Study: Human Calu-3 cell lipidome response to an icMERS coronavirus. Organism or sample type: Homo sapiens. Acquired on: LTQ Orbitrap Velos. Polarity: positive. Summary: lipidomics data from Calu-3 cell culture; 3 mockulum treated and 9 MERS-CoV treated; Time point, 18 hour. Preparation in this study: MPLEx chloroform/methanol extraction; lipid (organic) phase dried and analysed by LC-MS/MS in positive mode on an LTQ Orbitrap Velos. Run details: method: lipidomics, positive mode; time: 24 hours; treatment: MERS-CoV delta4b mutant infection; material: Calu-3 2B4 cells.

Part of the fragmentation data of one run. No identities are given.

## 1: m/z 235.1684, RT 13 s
mass/charge  Height
61.017       5
65.059       5
80.943       7
107.054      6
119.004      6
138.857      5
141.122      10
146.930      13
152.823      4
165.120      10
167.054      8
178.997      100
180.026      13
189.082      16
189.944      7
191.026      19
192.859      14
194.045      5
199.223      10
200.034      5
203.039      10
205.148      7
206.939      15
208.901      7
217.073      59
218.148      13
219.135      9
231.026      5

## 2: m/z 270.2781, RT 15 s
mass/charge  Height
88.057       9
97.020       25
111.048      10
137.870      18
141.081      11
150.016      9
154.934      9
161.943      18
173.152      12
182.902      16
184.790      19
185.876      16
198.928      12
199.941      15
204.834      9
207.034      24
208.092      12
211.239      38
215.032      13
223.979      10
225.076      21
233.873      19
239.008      11
243.130      17
251.234      12
252.176      100
253.176      87
254.168      15

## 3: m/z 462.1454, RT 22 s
mass/charge  Height
141.919      7
156.894      4
304.284      4
307.021      4
347.086      3
359.110      4
363.224      4
365.280      3
370.841      6
376.900      4
381.877      5
403.857      5
416.157      5
417.950      7
425.359      3
435.840      4
442.854      5
443.885      12
445.112      100

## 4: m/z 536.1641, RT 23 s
mass/charge  Height
91.017       6
124.955      5
147.066      12
149.045      41
159.103      5
210.186      6
221.084      15
223.064      6
235.805      6
247.118      6
281.050      100
299.061      65
332.011      6
341.022      12
344.976      14
415.036      43
417.399      6
433.729      6
437.801      6
465.659      5
469.404      5

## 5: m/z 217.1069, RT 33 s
mass/charge  Height
111.044      16
155.070      71
173.081      36
199.098      8
217.107      100

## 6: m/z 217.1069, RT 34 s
mass/charge  Height
65.046       3
73.025       5
111.070      10
114.100      7
121.124      4
128.100      5
129.905      18
135.010      10
147.131      6
154.991      100
156.003      5
157.949      4
161.131      12
172.089      9
173.077      98
181.057      4
199.029      99
200.133      15

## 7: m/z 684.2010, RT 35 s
mass/charge  Height
340.949      20
355.173      20
429.131      100
599.535      4
665.957      11
667.218      7
675.573      4

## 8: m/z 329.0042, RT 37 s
mass/charge  Height
115.025      4
138.062      6
169.085      8
174.997      20
177.015      11
187.094      11
201.188      5
209.044      6
212.193      3
225.076      8
237.253      5
244.805      4
250.942      69
251.717      5
253.066      100
263.062      4
267.234      4
268.190      4
269.107      6
281.094      3
284.902      4
285.796      8
293.137      5
294.217      8
311.212      15
312.114      5

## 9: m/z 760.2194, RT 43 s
mass/charge  Height
268.090      17
268.997      11
281.108      66
282.042      46
282.979      48
299.074      21
300.001      51
341.147      12
341.980      33
342.970      35
355.052      11
357.021      41
369.275      14
415.291      37
417.103      20
429.073      55
430.111      28
431.096      75
503.150      61
504.114      95
505.146      100
518.593      14
575.765      11
606.620      19
682.130      16
698.782      18
716.919      22
742.453      15

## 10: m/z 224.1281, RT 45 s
mass/charge  Height
105.035      8
110.003      39
111.048      12
122.990      13
124.047      12
138.940      31
140.057      36
146.944      27
147.952      6
155.137      16
165.185      75
178.026      11
180.115      9
180.970      14
201.055      50
206.193      31
207.179      87
224.131      100

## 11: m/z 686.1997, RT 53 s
mass/charge  Height
267.995      8
295.108      4
297.035      6
326.119      5
341.142      6
342.924      3
355.139      15
356.101      17
357.071      58
378.698      7
382.290      5
429.132      94
430.202      54
431.113      100
445.075      5
447.329      5
543.813      7
589.115      10
626.120      4
635.525      10
642.313      28
643.468      4
651.518      12
652.201      3
667.854      6
668.879      25

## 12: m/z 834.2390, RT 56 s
mass/charge  Height
221.158      4
222.052      5
253.051      5
267.025      5
269.019      17
281.181      4
283.009      7
300.177      6
355.207      37
356.122      30
357.157      54
378.358      9
415.105      5
416.332      5
429.252      20
430.259      5
501.001      9
503.252      10
504.414      6
505.674      3
579.167      6
627.831      4
635.518      5
649.609      13
733.685      7
747.677      100
810.903      10
817.224      23

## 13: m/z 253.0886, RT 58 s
mass/charge  Height
59.053       9
95.091       12
99.071       7
104.931      3
111.022      5
121.021      19
128.917      9
151.056      10
165.136      13
167.188      4
168.875      6
175.060      6
177.018      33
183.119      4
193.095      26
195.052      20
196.154      6
197.080      7
207.229      35
208.071      15
210.874      16
211.955      9
217.227      39
221.132      8
225.134      13
235.298      100
236.242      22

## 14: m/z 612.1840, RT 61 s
mass/charge  Height
191.242      4
221.039      5
235.188      7
249.055      3
283.182      4
287.150      6
355.166      42
356.105      40
357.171      100
372.961      14
404.896      4
418.129      4
490.258      11
515.308      4
523.633      3
527.085      10
551.868      6
553.612      8
554.584      9
578.819      5
580.184      4
582.462      12
586.056      4
594.990      23
596.379      8
604.022      12

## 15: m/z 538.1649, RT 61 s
mass/charge  Height
163.007      3
256.909      4
281.036      8
282.174      7
283.025      6
307.041      3
310.353      4
456.156      4
475.482      4
479.683      3
505.190      40
511.902      6
516.154      8
520.343      13
521.219      100

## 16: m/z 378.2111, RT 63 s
mass/charge  Height
111.079      6
128.965      11
161.002      3
204.246      14
209.203      10
224.862      9
233.189      27
247.043      13
292.877      13
294.261      4
296.126      6
297.287      5
304.289      16
318.922      5
325.208      13
336.250      12
360.922      100

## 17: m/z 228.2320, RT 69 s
mass/charge  Height
96.018       11
102.131      13
111.032      9
149.986      6
173.131      7
182.125      12
192.211      42
193.127      17
204.993      10
210.241      100
211.153      54

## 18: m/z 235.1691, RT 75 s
mass/charge  Height
56.922       17
80.936       8
97.029       5
98.979       2
110.118      6
121.026      6
122.975      5
125.006      7
129.040      25
137.093      14
149.111      6
151.090      9
161.156      4
162.036      2
175.138      24
179.123      48
180.032      5
189.134      3
190.793      11
199.120      12
207.198      14
217.170      46
218.250      17
235.173      100

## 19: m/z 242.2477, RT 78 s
mass/charge  Height
102.020      34
116.117      5
121.008      6
127.005      13
143.065      6
145.122      9
150.999      4
180.947      7
182.053      17
183.055      6
184.017      14
187.130      5
197.159      14
197.974      66
199.149      8
199.989      16
201.070      22
206.221      17
207.263      28
214.266      5
215.218      53
224.104      58
225.150      100
240.253      19

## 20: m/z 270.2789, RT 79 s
mass/charge  Height
67.017       6
88.053       7
108.120      5
117.027      8
144.084      7
144.920      8
162.879      4
182.087      4
184.975      10
186.048      10
189.113      12
196.125      25
206.142      15
206.967      41
210.064      28
211.039      18
217.036      10
221.012      7
225.107      10
226.094      5
226.750      8
234.167      7
235.054      16
244.987      4
252.157      54
253.127      100
254.255      5

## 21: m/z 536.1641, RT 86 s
mass/charge  Height
90.109       6
106.954      6
123.132      6
147.066      12
149.044      49
187.800      6
210.761      5
221.084      18
223.061      9
224.280      5
281.051      100
299.061      52
326.272      5
326.968      15
341.014      12
352.251      6
381.163      6
415.035      31
415.988      6
441.292      6

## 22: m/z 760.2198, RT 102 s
mass/charge  Height
221.244      9
222.245      9
266.103      10
281.002      74
282.085      54
283.143      51
299.305      22
301.005      8
342.038      7
355.046      17
370.992      12
417.273      16
418.255      11
425.089      6
429.224      13
430.401      14
431.287      9
447.184      7
503.199      47
504.140      58
505.230      100
647.085      7
648.435      9
674.647      13
716.228      12
730.356      7
741.875      8
743.105      42

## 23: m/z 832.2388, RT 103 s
mass/charge  Height
221.102      4
266.996      14
281.051      14
285.190      5
341.025      13
355.159      100
415.126      5
429.142      16
503.219      21
647.820      4
745.600      18
771.729      6

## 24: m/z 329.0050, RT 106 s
mass/charge  Height
175.008      11
176.950      5
186.989      3
191.021      4
251.087      37
252.965      100
255.205      3
281.070      6
311.324      21
312.106      9

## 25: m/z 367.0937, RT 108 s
mass/charge  Height
111.134      4
113.065      9
142.904      5
152.950      6
189.214      8
215.064      3
237.839      5
251.096      6
267.146      3
293.209      4
305.759      4
307.102      11
309.075      100
321.058      6
323.054      14
323.934      11
326.092      6
340.006      16
349.229      49
350.005      16

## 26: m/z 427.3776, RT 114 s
mass/charge  Height
99.081       3
111.137      4
128.993      7
185.036      21
203.157      4
269.182      100
270.054      6
287.265      33
297.358      7
315.360      36
326.902      3
328.972      8
367.174      3
409.257      8
410.127      12

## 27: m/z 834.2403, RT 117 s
mass/charge  Height
205.048      4
221.140      5
281.094      23
282.146      17
282.936      8
285.970      6
299.175      4
355.290      32
356.201      32
357.136      40
358.691      7
365.159      7
429.174      8
503.089      9
579.353      5
627.760      16
649.638      6
746.643      10
747.609      100
748.303      6
754.848      16
758.503      5
759.907      8
800.672      6
815.924      7
824.970      12

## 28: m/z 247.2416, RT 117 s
mass/charge  Height
95.077       7
107.037      4
108.106      13
109.142      3
121.004      23
124.081      100
127.163      7
128.988      4
137.117      3
139.037      6
149.180      37
149.958      9
151.156      15
153.168      10
163.151      58
165.129      9
167.002      12
173.072      3
176.072      3
186.078      9
191.168      30
211.008      4
219.226      9
224.153      8
229.130      45
230.141      6

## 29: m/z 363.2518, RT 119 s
mass/charge  Height
99.125       6
101.028      12
128.991      3
137.018      3
142.911      7
167.011      4
225.944      6
247.178      19
263.259      5
267.214      25
281.251      5
301.029      25
303.939      5
305.040      10
305.880      6
316.188      14
319.373      10
321.184      12
337.064      5
338.312      4
344.961      100
346.002      14
349.339      5

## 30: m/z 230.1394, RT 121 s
mass/charge  Height
78.031       43
89.021       20
118.052      35
123.163      9
170.107      100
188.125      90
194.167      72
212.174      50
213.110      80

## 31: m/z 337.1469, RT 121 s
mass/charge  Height
119.008      10
123.116      21
191.085      8
193.185      4
201.211      3
210.144      5
219.005      20
279.013      24
281.284      5
293.284      42
295.044      7
319.258      100

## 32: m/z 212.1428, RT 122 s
mass/charge  Height
97.026       37
110.013      11
151.071      15
152.110      6
152.850      47
159.069      28
165.957      77
168.072      11
184.082      7
194.151      100
195.166      69

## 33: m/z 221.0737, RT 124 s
mass/charge  Height
109.142      10
133.151      16
137.106      40
147.176      25
161.046      7
178.062      20
179.172      37
179.969      35
203.181      100
204.021      10

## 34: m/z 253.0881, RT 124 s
mass/charge  Height
59.069       4
123.098      6
125.099      9
133.118      4
141.136      4
143.072      5
147.131      7
155.123      5
161.118      5
165.199      6
169.121      5
175.205      11
193.043      26
195.144      11
207.187      6
211.149      10
217.208      30
225.190      10
235.256      100
236.213      9
237.227      5

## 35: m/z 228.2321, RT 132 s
mass/charge  Height
101.006      6
101.924      13
113.050      7
128.065      15
129.041      9
146.104      9
164.979      54
169.105      20
182.021      25
183.145      11
184.090      30
192.149      14
201.063      13
204.823      15
210.262      100
211.187      99
212.167      36

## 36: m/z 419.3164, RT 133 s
mass/charge  Height
85.038       5
127.058      59
148.993      29
164.973      9
191.167      12
242.145      6
275.288      100
276.009      13
293.056      57
321.228      16
322.883      8
329.018      27
333.192      7
335.048      30
336.047      9
360.023      6
362.192      9
371.175      10
373.439      29
374.314      46
375.087      6
376.414      9
392.234      21
392.984      17
394.094      11
400.910      56
401.697      47
403.197      30

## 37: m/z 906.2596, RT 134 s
mass/charge  Height
206.908      6
267.007      8
281.018      13
295.187      3
341.317      7
355.088      74
359.210      17
429.207      100
563.076      4
605.354      6
622.443      14
623.289      12
650.956      15
731.741      8
778.868      11
787.300      6
817.444      14
818.627      21
822.013      8
835.379      7
847.632      5
888.409      6

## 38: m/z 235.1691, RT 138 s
mass/charge  Height
97.128       5
104.068      6
109.084      14
123.018      5
124.961      17
128.883      10
135.149      4
151.070      5
175.134      16
175.904      4
177.082      13
179.124      26
180.145      9
193.048      22
194.093      8
207.118      20
208.895      5
217.232      100

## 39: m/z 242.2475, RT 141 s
mass/charge  Height
101.914      4
128.027      9
128.875      10
135.145      15
138.092      5
169.117      9
180.184      4
183.080      11
183.997      10
185.056      5
188.104      9
193.983      4
197.248      8
197.950      9
201.133      15
201.907      9
205.127      5
206.195      38
207.261      18
215.126      5
224.273      52
225.261      100

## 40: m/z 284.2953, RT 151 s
mass/charge  Height
108.133      2
136.057      1
139.101      2
140.100      2
160.859      1
165.152      3
171.115      3
179.230      1
184.882      1
186.082      1
225.275      2
239.082      2
239.983      1
242.737      5
249.257      12
266.294      12
267.132      32
284.299      100

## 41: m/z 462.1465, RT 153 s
mass/charge  Height
226.992      3
303.070      4
382.087      4
416.960      17
441.154      3
445.233      100

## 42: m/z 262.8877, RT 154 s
mass/charge  Height
142.938      41
164.920      100
262.888      25

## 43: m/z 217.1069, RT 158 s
mass/charge  Height
111.146      5
128.962      12
130.072      13
145.105      3
154.992      88
157.073      5
170.997      5
171.951      8
173.017      89
174.014      11
188.935      6
189.830      4
199.144      100
200.121      9

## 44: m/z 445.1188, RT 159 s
mass/charge  Height
325.230      3
331.388      3
347.152      5
382.250      4
400.263      5
426.955      12
429.077      100
429.734      4
436.661      26

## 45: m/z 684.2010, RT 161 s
mass/charge  Height
195.103      4
221.026      3
281.124      5
341.071      13
355.167      17
358.969      6
413.371      4
429.142      100
445.305      4
537.970      4
569.531      7
587.079      5
626.626      5
666.628      8
667.326      4
675.868      9

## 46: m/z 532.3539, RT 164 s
mass/charge  Height
319.109      4
375.172      100
431.234      85
487.297      31
532.355      5

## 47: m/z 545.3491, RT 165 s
mass/charge  Height
197.145      7
256.211      8
259.162      7
261.058      5
267.154      5
291.157      8
302.151      5
319.328      5
366.676      10
377.278      5
408.189      6
428.433      6
433.297      11
435.136      7
454.941      7
468.343      6
469.505      9
482.431      6
487.214      7
499.417      7
500.366      18
501.478      14
510.425      9
517.526      7
527.421      100
528.330      30
533.512      10
536.835      44

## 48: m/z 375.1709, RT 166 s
mass/charge  Height
263.046      47
319.109      100
375.172      58

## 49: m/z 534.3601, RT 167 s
mass/charge  Height
321.114      3
375.171      12
376.175      70
377.178      92
431.230      5
432.237      39
433.240      100
488.298      9
489.303      40
534.362      7

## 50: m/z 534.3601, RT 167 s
mass/charge  Height
432.329      11
433.323      17
487.516      4
488.421      34
489.385      100

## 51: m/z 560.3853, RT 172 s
mass/charge  Height
249.183      5
295.132      5
343.336      5
431.363      11
443.372      10
459.384      8
471.521      5
479.384      13
483.367      7
485.009      8
487.391      58
497.276      57
498.952      6
500.685      9
514.741      19
515.391      100
516.822      6
519.867      5
524.388      6
525.310      26
537.474      9
538.417      9
542.572      59
543.407      94
549.058      7
551.867      33
552.550      5
554.782      12
